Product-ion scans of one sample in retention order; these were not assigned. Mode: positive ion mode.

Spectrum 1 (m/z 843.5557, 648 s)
87.0445:49 200.1200:32 337.1000:22 417.2480:43 475.2855:49 476.2907:28 533.3238:25 591.3760:33 592.3787:18 613.4907:17 614.4896:21 649.4153:37 650.4084:31 707.4479:41 765.4895:20 766.5032:16 820.5380:16 823.5340:25 841.5879:16 843.5541:999

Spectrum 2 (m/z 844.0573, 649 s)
87.0459:32 99.0822:27 200.1177:19 203.1311:22 229.1427:22 337.1063:29 341.1940:26 359.1996:27 417.2503:26 475.2880:56 476.2832:18 533.3303:47 591.3713:33 615.4962:16 649.4138:49 707.4604:35 708.4487:24 765.4868:31 766.5069:17 775.5396:35 820.5645:21 821.0546:18 821.5680:20 823.5385:23 841.5781:26 844.0572:999

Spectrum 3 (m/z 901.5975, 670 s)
87.0448:47 203.1277:16 417.2588:24 475.2885:38 533.3253:46 591.3701:29 592.3909:16 649.4100:25 707.4511:25 708.4573:18 765.4977:30 823.5015:17 823.5386:30 899.1341:27 899.6181:25 901.5975:999

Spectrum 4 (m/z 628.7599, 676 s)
387.2419:33 409.2672:39 459.0965:42 496.3223:38 625.3109:37 625.3901:32 628.7585:999

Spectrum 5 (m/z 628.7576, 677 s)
117.0929:37 313.2005:39 389.2507:52 438.7917:50 563.3749:38 625.3751:38 628.7545:999

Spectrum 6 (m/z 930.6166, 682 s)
87.0440:44 99.0819:32 200.1224:21 229.1468:21 475.2844:49 533.3371:28 591.3603:44 649.4056:31 707.4681:39 881.5789:34 882.5785:26 928.1364:30 928.6436:39 930.6183:999

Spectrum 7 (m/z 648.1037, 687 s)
337.1046:999 338.1075:133 389.2446:58 648.1051:777

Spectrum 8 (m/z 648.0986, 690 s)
87.0445:21 337.1054:505 338.1058:84 351.2247:29 475.2977:23 481.8148:22 632.4255:23 633.0881:20 648.1014:999

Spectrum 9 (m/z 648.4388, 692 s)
337.1051:578 338.1071:102 380.2444:27 389.2481:34 417.2440:24 447.2916:28 591.3676:27 632.0916:35 632.4290:25 632.7650:24 648.4379:999

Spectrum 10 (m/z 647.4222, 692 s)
117.0907:61 337.1052:574 338.1070:53 438.2745:36 447.2905:66 452.2837:45 467.8024:35 505.3320:38 632.0952:42 632.4141:35 647.4245:999

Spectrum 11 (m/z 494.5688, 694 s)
270.3179:49 318.7948:52 326.8170:37 336.7953:150 381.7982:51 444.8120:42 491.3016:91 492.3011:93 494.5665:999

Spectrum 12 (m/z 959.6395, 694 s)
200.1251:44 417.2500:57 475.2859:44 591.3718:46 649.4218:63 957.1481:48 957.6602:78 959.6373:999

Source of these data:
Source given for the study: food metagenome
Acquired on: maXis
Study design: A broad survey of food and beverage samples (plant, animal, fungal, complex foods and drinks) profiled by untargeted LC-MS/MS after a standard ethanol extraction. The design is a reference catalogue of many food types rather than a controlled intervention.
Method: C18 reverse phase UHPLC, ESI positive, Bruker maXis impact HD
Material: Marjoram
Extract: ethanol-water (19:1)
Food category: food_source_plant
Setting: solid material, frozen
Study: GFOP - Food - Beverage - Data set 1
MassIVE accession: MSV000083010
